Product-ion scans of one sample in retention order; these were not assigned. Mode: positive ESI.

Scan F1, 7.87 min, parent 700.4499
(700.4524 999)|(681.4021 32)|(664.4429 23)|(623.3656 19)|(565.3249 19)|(449.2346 19)|(447.2864 17)|(391.2006 19)|(233.1804 29)|(175.1376 43)|(157.1067 20)|(131.0771 28)|(117.0933 52)|(103.0429 20)

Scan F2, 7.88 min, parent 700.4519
(700.4515 999)|(671.4442 17)|(664.9297 15)|(664.4415 16)|(623.3578 25)|(565.3268 19)|(391.1937 15)|(331.2122 17)|(233.1798 24)|(186.1248 24)|(175.1367 40)|(131.0747 38)|(117.0961 58)|(115.0806 15)

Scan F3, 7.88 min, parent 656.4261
(656.4244 999)|(627.4347 20)|(621.4139 19)|(620.9167 74)|(620.4087 92)|(596.0574 17)|(233.1826 27)|(175.1408 25)|(157.1074 18)|(117.0966 38)

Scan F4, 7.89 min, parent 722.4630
(722.4658 999)|(693.4556 23)|(686.4575 18)|(621.4232 18)|(609.3481 17)|(389.2539 16)|(377.1798 27)|(313.2064 16)|(233.1755 24)|(175.1357 40)|(157.1139 17)|(117.0955 63)|(103.0442 18)|(99.0850 25)

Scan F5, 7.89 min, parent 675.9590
(672.9445 464)|(672.4383 909)|(649.9259 395)|(642.9265 557)|(447.2926 323)|(347.1720 579)|(233.1792 773)|(175.1384 823)|(163.0988 284)|(131.0759 377)|(117.0955 999)|(115.0790 320)|(108.0894 302)|(99.0850 629)

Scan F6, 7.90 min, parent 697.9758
(694.9685 450)|(694.4625 956)|(671.4559 244)|(664.4261 352)|(565.3194 255)|(507.2789 268)|(391.1981 294)|(333.1560 342)|(313.2028 242)|(233.1758 383)|(175.1353 964)|(157.1247 311)|(117.0954 999)|(103.0437 379)

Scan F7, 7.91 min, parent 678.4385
(678.4397 999)|(649.9423 14)|(637.3685 20)|(521.2914 12)|(389.2538 16)|(347.1726 12)|(313.2036 15)|(233.1820 15)|(186.1273 16)|(175.1371 41)|(157.1101 21)|(131.0746 14)|(117.0963 23)|(103.0438 12)

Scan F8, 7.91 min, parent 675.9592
(672.4525 649)|(649.9439 490)|(649.4446 325)|(642.4332 260)|(637.3810 415)|(347.1746 322)|(331.2104 232)|(176.1431 257)|(175.1373 999)|(157.1087 257)|(131.0750 435)|(117.0953 832)|(115.0805 372)|(103.0424 232)

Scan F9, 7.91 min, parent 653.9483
(651.3865 596)|(650.4183 771)|(627.4196 813)|(593.3530 519)|(419.2284 801)|(303.1476 527)|(233.1798 817)|(175.1378 999)|(157.1222 585)|(157.1095 612)|(117.0964 964)|(115.0791 558)|(103.0438 647)|(87.0484 480)

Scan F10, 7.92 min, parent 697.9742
(695.4531 150)|(694.9722 617)|(694.4667 999)|(693.9716 190)|(681.4025 130)|(671.4413 215)|(623.3712 176)|(565.3094 198)|(449.2413 126)|(367.1969 132)|(313.2056 153)|(186.1270 162)|(175.1349 332)|(117.0944 490)

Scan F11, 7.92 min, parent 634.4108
(634.4127 999)|(632.4122 18)|(631.4654 20)|(605.4128 25)|(599.3995 17)|(598.9011 21)|(598.4028 24)|(433.2419 20)|(233.1788 23)|(175.1369 21)|(157.1234 17)|(131.0738 24)|(117.0950 29)|(87.0475 18)

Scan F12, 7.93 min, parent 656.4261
(656.4245 999)|(651.3964 20)|(627.9250 22)|(627.4192 19)|(594.3532 11)|(593.3550 19)|(535.3172 12)|(505.3352 12)|(477.2686 24)|(361.1877 18)|(313.2029 14)|(175.1367 33)|(117.0957 37)|(103.0451 17)

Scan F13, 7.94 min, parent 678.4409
(678.4378 999)|(649.9412 23)|(649.4443 21)|(637.3749 20)|(463.2530 23)|(405.2132 18)|(389.2546 27)|(347.1708 12)|(233.1754 21)|(175.1373 47)|(157.1252 13)|(117.0952 39)|(103.0412 15)|(87.0499 16)

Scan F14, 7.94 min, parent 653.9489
(651.3871 518)|(650.4305 510)|(627.9297 304)|(627.4250 466)|(535.3132 514)|(419.2287 318)|(389.2553 314)|(361.1831 365)|(313.1973 386)|(205.1120 337)|(175.1360 603)|(172.0939 287)|(117.0953 999)|(115.0808 320)

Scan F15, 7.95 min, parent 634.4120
(634.4107 999)|(632.4552 13)|(631.4605 14)|(631.4030 15)|(605.9095 17)|(605.4073 13)|(549.3234 17)|(491.2810 19)|(447.2985 14)|(389.2489 16)|(375.2043 15)|(233.1755 17)|(175.1364 24)|(117.0946 35)

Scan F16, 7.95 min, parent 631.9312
(629.4235 339)|(628.9153 370)|(628.4301 367)|(605.9077 440)|(605.4081 514)|(549.3306 451)|(491.2871 409)|(433.2444 390)|(375.2039 480)|(175.1378 615)|(161.0841 350)|(157.1253 409)|(117.0954 999)|(103.0428 480)

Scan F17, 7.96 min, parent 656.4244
(656.4254 999)|(651.3986 21)|(627.4228 20)|(535.3124 24)|(477.2664 29)|(419.2287 22)|(361.1843 12)|(233.1775 18)|(175.1367 24)|(157.1090 13)|(131.0734 14)|(117.0949 27)|(103.0433 19)|(99.0848 16)

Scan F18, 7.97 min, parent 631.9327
(628.4252 779)|(607.3743 304)|(605.9108 526)|(605.4067 762)|(598.4012 297)|(491.2860 329)|(433.2472 294)|(389.2596 373)|(375.2056 660)|(331.2152 310)|(233.1772 287)|(175.1350 348)|(117.0943 999)|(99.0851 369)

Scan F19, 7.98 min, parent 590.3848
(590.3857 999)|(563.3782 32)|(555.3777 137)|(554.8766 295)|(554.3735 307)|(532.7003 35)|(277.2208 36)|(175.1430 46)|(131.0747 77)|(117.0955 61)|(108.0916 36)

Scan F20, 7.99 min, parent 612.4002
(612.3979 999)|(583.8998 36)|(583.3893 35)|(389.2550 28)|(233.1777 27)|(175.1391 81)|(157.1271 25)|(131.0737 23)|(117.0959 59)|(108.0883 34)

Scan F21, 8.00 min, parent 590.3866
(590.3817 999)|(587.4275 43)|(587.3818 71)|(555.8726 48)|(555.3732 55)|(554.8796 214)|(554.3790 366)|(532.6870 73)|(389.2550 102)|(131.0749 97)|(117.0952 63)

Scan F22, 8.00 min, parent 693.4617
(693.4608 999)|(691.4570 398)|(691.3919 61)|(690.4332 299)|(689.9330 76)|(656.9265 140)|(656.4214 197)|(389.2509 60)|(175.1379 90)|(131.0758 301)|(89.0648 56)

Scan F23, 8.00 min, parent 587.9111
(584.3743 232)|(563.3724 184)|(563.0279 216)|(554.8724 448)|(554.3745 999)|(175.1362 385)|(131.0741 498)|(117.0939 172)|(99.0858 157)|(97.1076 197)

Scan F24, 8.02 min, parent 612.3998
(612.3967 999)|(583.8992 32)|(583.3968 27)|(576.3934 16)|(563.3389 19)|(552.0329 17)|(505.3002 26)|(447.2957 19)|(447.2583 19)|(331.1725 19)|(175.1371 18)|(131.0742 19)|(117.0955 51)|(87.0498 22)

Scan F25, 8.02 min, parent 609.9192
(607.0590 558)|(606.7307 428)|(606.4146 593)|(583.8962 785)|(583.4033 999)|(563.3530 539)|(505.3050 807)|(447.2583 424)|(389.2198 522)|(233.1777 477)|(117.0961 830)|(117.0585 343)|(115.0796 366)|(81.0353 406)

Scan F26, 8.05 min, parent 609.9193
(606.4216 302)|(584.3961 401)|(583.8987 599)|(583.3997 999)|(563.3478 361)|(505.3080 272)|(447.2930 278)|(447.2547 537)|(389.2474 315)|(371.2437 230)|(331.1760 366)|(233.1809 393)|(175.1377 764)|(117.0961 507)

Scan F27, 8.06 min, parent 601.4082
(563.3405 129)|(506.3040 67)|(505.3463 54)|(505.3008 82)|(447.2543 79)|(389.2131 109)|(356.2229 60)|(355.2157 167)|(338.2104 200)|(337.2077 999)|(325.2148 276)|(319.2029 138)|(117.0935 102)|(117.0572 84)

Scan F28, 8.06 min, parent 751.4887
(751.4856 999)|(749.4869 21)|(748.4839 26)|(725.4236 34)|(609.3448 35)|(435.2265 19)|(377.1833 29)|(186.1266 57)|(175.1372 62)|(157.1222 28)|(117.0958 90)|(103.0445 19)|(99.0851 29)|(87.0481 19)

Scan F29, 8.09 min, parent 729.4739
(729.4727 999)|(681.4041 18)|(565.3210 29)|(507.2795 25)|(447.2943 20)|(391.1989 23)|(313.1979 18)|(233.1797 21)|(175.1373 41)|(157.1260 23)|(131.0747 20)|(117.0950 68)|(99.0852 29)|(87.0479 20)

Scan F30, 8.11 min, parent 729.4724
(729.4728 999)|(681.4040 18)|(565.3130 18)|(507.2841 21)|(389.2545 19)|(371.2444 23)|(333.1496 20)|(233.1787 27)|(186.1273 30)|(175.1362 76)|(158.0785 18)|(157.1068 28)|(133.0894 22)|(117.0957 53)

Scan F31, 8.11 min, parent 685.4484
(685.4454 999)|(656.4518 14)|(651.3953 22)|(593.3513 16)|(389.2571 14)|(361.1846 18)|(331.2067 17)|(233.1799 20)|(175.1365 46)|(157.1275 14)|(157.1059 35)|(117.0949 46)|(103.0437 23)|(87.0491 14)

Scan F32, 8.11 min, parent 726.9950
(724.4756 296)|(723.9852 523)|(723.4800 999)|(722.9778 313)|(700.4626 180)|(681.4022 191)|(565.3215 255)|(447.2955 202)|(389.2549 202)|(333.1611 313)|(175.1388 488)|(157.1082 191)|(117.0959 574)|(103.0445 314)

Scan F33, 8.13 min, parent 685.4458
(685.4453 999)|(651.3961 19)|(593.3529 17)|(535.3122 17)|(477.2665 18)|(419.2295 20)|(389.2546 19)|(361.1841 15)|(313.2010 21)|(255.1582 14)|(233.1787 23)|(157.1076 20)|(131.0753 15)|(117.0946 45)

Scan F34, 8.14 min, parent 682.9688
(679.4492 376)|(656.4495 389)|(651.3994 360)|(593.3563 362)|(535.3076 374)|(477.2722 421)|(419.2278 429)|(389.2611 366)|(233.1771 399)|(186.1264 326)|(175.1382 925)|(157.1054 408)|(117.0948 999)|(103.0431 416)

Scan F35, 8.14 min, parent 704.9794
(701.9684 229)|(701.4676 999)|(700.9742 348)|(695.4149 249)|(678.4504 261)|(579.3290 225)|(463.2547 211)|(447.2993 228)|(233.1767 309)|(186.1281 215)|(175.1369 521)|(131.0736 225)|(117.0947 680)|(103.0441 402)

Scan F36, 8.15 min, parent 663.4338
(663.4310 999)|(634.9328 25)|(634.4338 21)|(607.3597 23)|(491.2847 27)|(447.2952 16)|(433.2432 27)|(389.2541 31)|(375.2052 15)|(233.1776 21)|(175.1363 27)|(157.1062 14)|(117.0947 43)|(81.0354 14)

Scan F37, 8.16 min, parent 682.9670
(679.9566 496)|(679.4612 999)|(656.4417 345)|(651.3957 341)|(593.3539 437)|(535.3099 487)|(419.2283 528)|(389.2559 448)|(361.1848 656)|(233.1773 446)|(175.1379 899)|(157.1266 464)|(117.0962 919)|(103.0422 460)

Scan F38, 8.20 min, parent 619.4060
(619.4044 999)|(584.3993 85)|(583.8962 241)|(583.3970 214)|(540.0006 50)|(131.0728 91)

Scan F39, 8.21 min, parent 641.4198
(641.4185 999)|(613.4147 17)|(612.4181 54)|(581.7209 19)|(505.3064 31)|(447.2691 22)|(389.2555 21)|(389.2133 29)|(175.1371 31)|(157.1254 20)|(157.1091 15)|(117.0945 59)|(115.0807 29)|(87.0492 16)

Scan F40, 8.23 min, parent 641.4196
(641.4189 999)|(621.3824 21)|(613.4126 28)|(612.9185 29)|(612.4095 35)|(582.2460 18)|(581.7166 19)|(563.3355 18)|(447.2596 22)|(389.2167 19)|(331.1745 17)|(175.1386 32)|(157.1096 20)|(117.0945 38)

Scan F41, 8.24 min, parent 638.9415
(637.3041 340)|(635.7398 337)|(621.3821 277)|(612.9177 250)|(612.4140 596)|(582.2508 449)|(581.2448 999)|(525.1784 322)|(505.3041 389)|(447.2940 254)|(447.2615 327)|(393.0914 478)|(389.2489 314)|(117.0965 508)

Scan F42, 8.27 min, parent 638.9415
(637.4341 205)|(637.3054 328)|(635.9297 253)|(635.4313 546)|(612.9139 222)|(582.2471 377)|(581.2452 999)|(525.1827 301)|(447.2641 200)|(393.0896 327)|(389.2534 207)|(337.0228 227)|(175.1366 331)|(117.0962 301)

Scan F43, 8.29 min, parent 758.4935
(758.4935 999)|(739.4433 20)|(681.4079 45)|(623.3538 25)|(507.2800 21)|(505.3389 24)|(447.2925 34)|(233.1804 34)|(186.1295 36)|(175.1371 47)|(158.0767 20)|(157.1252 30)|(157.1085 32)|(117.0951 96)

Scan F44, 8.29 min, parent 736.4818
(736.4788 999)|(695.4210 18)|(579.3367 30)|(463.2546 20)|(447.2906 20)|(389.2527 19)|(371.2449 18)|(313.2002 29)|(233.1781 42)|(186.1273 20)|(175.1371 35)|(157.1077 28)|(117.0944 55)|(103.0428 26)

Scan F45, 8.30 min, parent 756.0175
(753.5023 292)|(753.0089 502)|(752.5054 999)|(752.0035 341)|(739.4485 315)|(681.4063 295)|(623.3554 401)|(389.2515 337)|(233.1798 376)|(186.1296 285)|(175.1381 499)|(117.0951 849)|(99.0852 303)|(87.0498 306)

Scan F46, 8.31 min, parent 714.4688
(714.4673 999)|(709.4371 26)|(651.3936 32)|(535.3130 16)|(477.2712 26)|(447.2933 23)|(419.2220 14)|(389.2542 26)|(233.1786 22)|(186.1278 25)|(175.1363 42)|(117.0949 62)|(108.0907 14)|(103.0435 21)

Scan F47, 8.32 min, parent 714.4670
(714.4675 999)|(709.4389 33)|(652.3972 20)|(651.3970 23)|(593.3520 21)|(535.3126 21)|(477.2654 23)|(419.2303 23)|(233.1792 46)|(186.1292 21)|(175.1375 55)|(157.1080 32)|(117.0958 55)|(103.0423 21)

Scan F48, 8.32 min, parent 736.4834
(736.4791 999)|(695.4286 22)|(637.3826 18)|(521.2994 25)|(405.2149 32)|(389.2534 28)|(371.2470 18)|(347.1717 18)|(233.1784 19)|(186.1282 38)|(175.1366 59)|(157.1050 18)|(117.0947 80)|(103.0429 18)

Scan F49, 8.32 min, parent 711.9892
(709.4371 242)|(651.3918 338)|(535.3184 276)|(477.2636 249)|(419.2278 413)|(389.2533 235)|(331.2110 269)|(233.1754 535)|(175.1360 593)|(157.1119 406)|(117.0946 999)|(115.0794 276)|(108.0894 277)|(103.0428 259)

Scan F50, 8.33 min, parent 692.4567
(692.4542 999)|(689.4425 23)|(665.4061 25)|(549.3250 20)|(491.2885 26)|(433.2425 20)|(375.1993 35)|(313.2054 26)|(175.1369 39)|(157.1254 22)|(157.1087 23)|(117.0954 40)|(103.0436 37)|(99.0853 19)

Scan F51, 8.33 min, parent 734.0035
(730.9916 444)|(730.4899 915)|(707.9868 247)|(579.3376 353)|(521.3027 258)|(463.2486 424)|(447.2888 311)|(389.2570 326)|(186.1278 322)|(175.1349 730)|(157.1325 279)|(117.0965 999)|(115.0793 319)|(103.0439 400)

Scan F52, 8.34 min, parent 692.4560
(692.4548 999)|(689.4517 20)|(665.4110 23)|(607.3667 19)|(549.3284 21)|(491.2883 22)|(433.2408 19)|(389.2528 18)|(375.2053 25)|(233.1762 17)|(186.1316 19)|(175.1369 32)|(157.1080 20)|(117.0943 53)

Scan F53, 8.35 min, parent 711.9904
(710.4347 360)|(709.4418 611)|(709.1212 405)|(708.7893 380)|(708.4813 707)|(593.3517 550)|(505.3421 421)|(419.2267 674)|(389.2533 339)|(233.1785 531)|(186.1268 353)|(175.1387 603)|(117.0957 999)|(87.0508 394)

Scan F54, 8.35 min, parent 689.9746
(686.4636 397)|(663.4603 338)|(607.3676 521)|(433.2436 498)|(389.2513 403)|(331.2117 453)|(186.1306 463)|(175.1373 743)|(161.0853 350)|(157.1097 360)|(117.0952 999)|(103.0412 413)|(99.0855 441)|(87.0487 373)

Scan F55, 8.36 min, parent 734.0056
(731.5020 188)|(730.9968 534)|(730.4940 999)|(729.9985 200)|(505.3351 97)|(447.2959 87)|(291.2202 101)|(233.1800 153)|(186.1312 97)|(175.1362 224)|(157.1264 191)|(157.1066 103)|(117.0953 210)|(103.0422 116)

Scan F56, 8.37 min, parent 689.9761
(686.4750 314)|(607.3721 273)|(491.2851 214)|(447.2970 204)|(433.2331 313)|(389.2503 369)|(375.1982 257)|(233.1776 497)|(186.1272 237)|(175.1377 317)|(161.0850 223)|(117.0954 999)|(103.0425 446)|(99.0843 269)

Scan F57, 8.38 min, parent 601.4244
(599.6845 282)|(598.7007 337)|(598.3635 269)|(597.3474 286)|(563.3712 366)|(539.3019 286)|(505.3384 385)|(447.2949 761)|(389.2527 999)|(313.2014 493)|(233.1780 496)|(175.1362 291)|(117.0955 883)|(115.0796 296)

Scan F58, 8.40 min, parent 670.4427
(670.4388 999)|(641.4377 33)|(621.3832 22)|(505.2970 23)|(447.3041 26)|(447.2633 51)|(389.2544 31)|(331.2164 24)|(313.2019 27)|(233.1752 27)|(175.1371 64)|(117.0959 56)|(117.0619 37)|(115.0797 25)

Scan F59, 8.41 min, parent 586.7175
(586.7162 999)|(584.7029 78)|(584.3799 163)|(505.3340 80)|(448.2947 65)|(447.2960 98)|(437.2303 61)|(389.2535 116)|(313.2024 113)|(175.1383 137)|(133.0880 66)|(117.0954 163)|(99.0861 116)|(87.0494 62)

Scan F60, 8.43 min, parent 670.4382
(670.4387 999)|(642.4447 21)|(641.9415 24)|(641.4388 50)|(563.3544 18)|(505.2950 18)|(447.2939 18)|(447.2600 26)|(389.2530 25)|(389.2183 29)|(331.1785 19)|(175.1365 40)|(117.0961 42)|(117.0575 21)

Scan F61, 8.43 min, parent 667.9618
(665.7712 464)|(665.4321 804)|(665.1024 999)|(664.7610 851)|(641.9338 353)|(641.4330 376)|(621.3858 340)|(563.3364 247)|(447.2895 400)|(389.2513 327)|(233.1785 276)|(175.1358 376)|(117.0950 695)|(99.0856 238)

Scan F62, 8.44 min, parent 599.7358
(563.3729 710)|(539.3007 379)|(481.2576 530)|(447.2928 696)|(389.2489 999)|(339.1980 388)|(331.2061 592)|(313.1992 393)|(175.1362 606)|(117.0942 540)

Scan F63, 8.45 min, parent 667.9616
(665.7633 308)|(665.4312 573)|(665.0997 999)|(664.7692 644)|(664.4549 320)|(641.9405 291)|(641.4382 347)|(621.3847 218)|(505.3026 241)|(447.2968 195)|(389.2218 213)|(175.1370 415)|(117.0958 342)|(117.0576 179)

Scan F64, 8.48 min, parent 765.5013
(765.5003 999)|(753.4751 24)|(695.4213 36)|(637.3817 24)|(463.2554 36)|(447.2910 37)|(389.2552 43)|(233.1770 43)|(215.1479 25)|(186.1280 41)|(175.1369 57)|(157.1263 25)|(117.0954 69)|(115.0797 31)

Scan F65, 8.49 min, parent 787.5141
(787.5142 999)|(739.4441 40)|(681.4011 42)|(505.3365 30)|(447.2965 48)|(389.2532 37)|(313.2018 30)|(233.1764 30)|(186.1294 36)|(175.1366 74)|(157.1079 46)|(117.0947 104)|(115.0808 27)|(99.0854 43)

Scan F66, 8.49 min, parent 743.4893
(743.4882 999)|(709.4380 24)|(651.3939 34)|(593.3547 30)|(535.3114 20)|(505.3340 21)|(477.2651 25)|(447.2951 26)|(389.2536 31)|(233.1764 29)|(186.1302 47)|(175.1367 61)|(157.1238 29)|(117.0942 37)

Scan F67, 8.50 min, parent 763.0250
(759.5109 463)|(753.4603 382)|(521.2967 238)|(505.3352 278)|(463.2531 300)|(447.2989 332)|(389.2568 339)|(233.1778 432)|(186.1290 559)|(175.1372 907)|(157.1255 292)|(157.1111 236)|(117.0952 999)|(115.0801 301)

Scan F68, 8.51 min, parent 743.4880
(743.4885 999)|(709.4376 35)|(651.3911 27)|(593.3527 31)|(535.3126 33)|(505.3355 26)|(447.2959 43)|(419.2261 33)|(389.2527 42)|(233.1775 26)|(186.1270 27)|(175.1358 41)|(157.1258 25)|(117.0955 78)

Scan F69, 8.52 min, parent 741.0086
(737.4932 515)|(709.4346 396)|(651.3949 353)|(477.2672 422)|(447.2939 363)|(419.2282 414)|(313.2027 472)|(233.1792 490)|(186.1282 527)|(175.1367 999)|(157.1247 381)|(117.0946 783)|(103.0434 473)|(99.0850 527)

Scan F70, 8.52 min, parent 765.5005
(765.5006 999)|(753.4622 28)|(637.3901 37)|(521.2999 25)|(506.3404 24)|(447.2919 50)|(389.2583 30)|(331.2097 25)|(233.1768 29)|(215.1492 26)|(186.1276 45)|(175.1379 63)|(157.1291 30)|(117.0946 81)

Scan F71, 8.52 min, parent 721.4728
(721.4736 999)|(665.4119 25)|(607.3668 25)|(549.3229 27)|(505.3321 21)|(491.2943 24)|(447.2951 36)|(389.2528 24)|(233.1777 29)|(215.1501 25)|(175.1370 45)|(117.0956 43)|(103.0438 29)|(99.0835 22)

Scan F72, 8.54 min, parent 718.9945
(715.4667 330)|(665.4032 424)|(607.3712 323)|(563.3751 286)|(549.3253 530)|(491.2805 410)|(447.2938 332)|(433.2425 404)|(389.2546 386)|(375.2036 301)|(233.1777 509)|(175.1377 753)|(157.1252 281)|(117.0944 999)

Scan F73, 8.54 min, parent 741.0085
(738.5037 409)|(738.0021 345)|(737.4973 527)|(593.3548 371)|(477.2667 293)|(447.2951 411)|(389.2553 430)|(233.1765 494)|(175.1350 625)|(157.1265 381)|(117.0943 999)|(115.0779 456)|(103.0411 376)|(99.0848 505)

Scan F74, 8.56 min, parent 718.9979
(715.4801 374)|(607.3722 258)|(505.3397 273)|(447.2926 360)|(433.2470 306)|(389.2516 256)|(331.2106 251)|(233.1793 350)|(175.1366 941)|(117.0952 999)|(108.0889 281)|(103.0418 369)|(99.0842 302)|(87.0499 359)

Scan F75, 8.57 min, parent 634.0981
(630.7443 326)|(621.4186 325)|(593.3773 359)|(563.3778 297)|(506.3402 325)|(505.3383 999)|(447.2913 604)|(390.2558 272)|(389.2519 497)|(331.2116 480)|(313.1996 319)|(175.1373 867)|(157.1281 402)|(117.0942 624)

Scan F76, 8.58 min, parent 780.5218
(780.5251 999)|(778.8716 131)|(725.4720 53)|(667.4265 49)|(609.3894 51)|(389.2515 51)|(313.2008 55)|(233.1783 52)|(186.1288 54)|(175.1366 116)|(157.1252 56)|(117.0944 110)|(99.0834 59)|(87.0497 67)

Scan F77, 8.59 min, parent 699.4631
(699.4604 999)|(697.4206 41)|(679.4269 45)|(563.3342 34)|(505.3076 35)|(447.2882 37)|(447.2609 39)|(233.1789 35)|(186.1270 41)|(175.1376 49)|(157.1252 40)|(133.0903 32)|(117.0957 75)|(117.0577 31)

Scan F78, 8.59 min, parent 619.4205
(616.3934 390)|(597.3456 946)|(563.3826 506)|(542.8461 422)|(505.3367 577)|(455.2773 387)|(447.2992 915)|(389.2556 777)|(233.1813 422)|(177.1165 394)|(175.1366 869)|(117.0951 999)|(89.0644 489)|(87.0481 577)

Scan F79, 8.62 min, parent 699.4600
(699.4607 999)|(679.4219 28)|(670.9680 28)|(670.4595 38)|(621.3836 25)|(563.3474 27)|(505.3288 35)|(447.2880 25)|(447.2571 36)|(389.2523 28)|(233.1777 20)|(175.1369 43)|(117.0945 67)|(99.0842 33)

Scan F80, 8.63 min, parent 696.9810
(679.4171 320)|(670.9616 556)|(670.4608 306)|(505.3046 450)|(447.2924 450)|(447.2592 563)|(389.2590 359)|(389.2170 326)|(233.1786 355)|(175.1365 955)|(157.1227 428)|(117.0943 999)|(115.0805 346)|(99.0837 505)

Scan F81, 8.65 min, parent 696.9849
(693.9810 447)|(693.4734 781)|(679.4244 518)|(670.4509 523)|(639.7676 367)|(447.2914 441)|(389.2274 410)|(233.1765 369)|(175.1364 852)|(175.1009 420)|(157.1083 383)|(117.0957 999)|(117.0585 470)|(99.0847 463)

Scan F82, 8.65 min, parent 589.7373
(567.3336 323)|(563.3759 402)|(509.2944 348)|(505.3351 338)|(498.3141 425)|(448.3028 333)|(447.2917 945)|(393.2098 512)|(389.2533 950)|(371.2403 353)|(313.1989 430)|(175.1368 479)|(133.0898 459)|(117.0953 999)

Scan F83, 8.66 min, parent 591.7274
(591.7206 999)|(589.3683 56)|(589.0364 49)|(567.3353 64)|(563.3812 82)|(505.3385 79)|(498.3082 63)|(447.2905 177)|(429.2795 53)|(393.2118 49)|(389.2529 115)|(331.2135 64)|(175.1353 82)|(117.0951 95)

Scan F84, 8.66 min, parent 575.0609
(573.3581 311)|(572.0339 389)|(563.3792 389)|(523.3102 361)|(447.2905 999)|(421.2115 308)|(389.2509 666)|(233.1790 378)|(175.1354 459)|(157.1243 283)|(133.0917 302)|(117.0953 761)|(115.0793 311)|(89.0649 487)

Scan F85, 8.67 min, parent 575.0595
(573.3630 394)|(572.0319 269)|(505.3288 535)|(465.2594 252)|(448.2919 273)|(447.2962 999)|(390.2531 259)|(389.2504 425)|(331.2108 439)|(313.1993 572)|(175.1370 726)|(133.0892 385)|(117.0952 539)|(89.0631 269)

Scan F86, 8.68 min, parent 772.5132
(772.5079 999)|(767.4780 33)|(651.3987 28)|(535.3086 33)|(447.2978 32)|(419.2280 28)|(389.2524 38)|(313.2003 30)|(233.1776 41)|(186.1263 41)|(175.1366 67)|(157.1064 28)|(117.0953 71)|(99.0850 36)

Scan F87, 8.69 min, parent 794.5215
(794.5208 999)|(753.4539 50)|(637.3805 32)|(579.3343 30)|(505.3370 34)|(447.2969 49)|(389.2517 43)|(233.1761 56)|(186.1279 37)|(175.1361 55)|(157.1088 37)|(117.0949 75)|(103.0427 31)|(99.0848 51)

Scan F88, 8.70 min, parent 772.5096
(772.5089 999)|(767.4691 26)|(709.4331 27)|(477.2656 34)|(447.2957 46)|(389.2512 40)|(313.2024 29)|(233.1796 25)|(186.1279 26)|(175.1364 53)|(157.1269 39)|(157.1068 32)|(117.0945 100)|(99.0842 25)

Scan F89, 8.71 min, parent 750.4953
(750.4952 999)|(748.4873 34)|(748.1536 74)|(747.8227 69)|(747.4827 75)|(723.4482 32)|(665.4084 30)|(607.3672 29)|(505.3313 29)|(491.2875 31)|(389.2525 30)|(233.1773 32)|(175.1360 50)|(117.0958 62)

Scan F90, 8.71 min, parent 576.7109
(576.7120 999)|(574.3611 101)|(563.3701 59)|(476.8077 58)|(476.3082 67)|(448.2993 54)|(447.3004 114)|(389.2494 125)|(331.2131 96)|(313.1954 73)|(175.1372 112)|(117.0951 148)|(87.0498 80)

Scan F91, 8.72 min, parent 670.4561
(670.4577 999)|(621.4144 38)|(610.4106 27)|(610.0737 38)|(563.3730 37)|(505.3363 52)|(447.2918 68)|(389.2524 29)|(331.2115 36)|(313.2050 26)|(233.1767 23)|(175.1359 50)|(157.1074 30)|(117.0945 72)

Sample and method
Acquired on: impact
Method: LC-MS C18 positive ESI, maXis Impact
Run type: pooled QC
MassIVE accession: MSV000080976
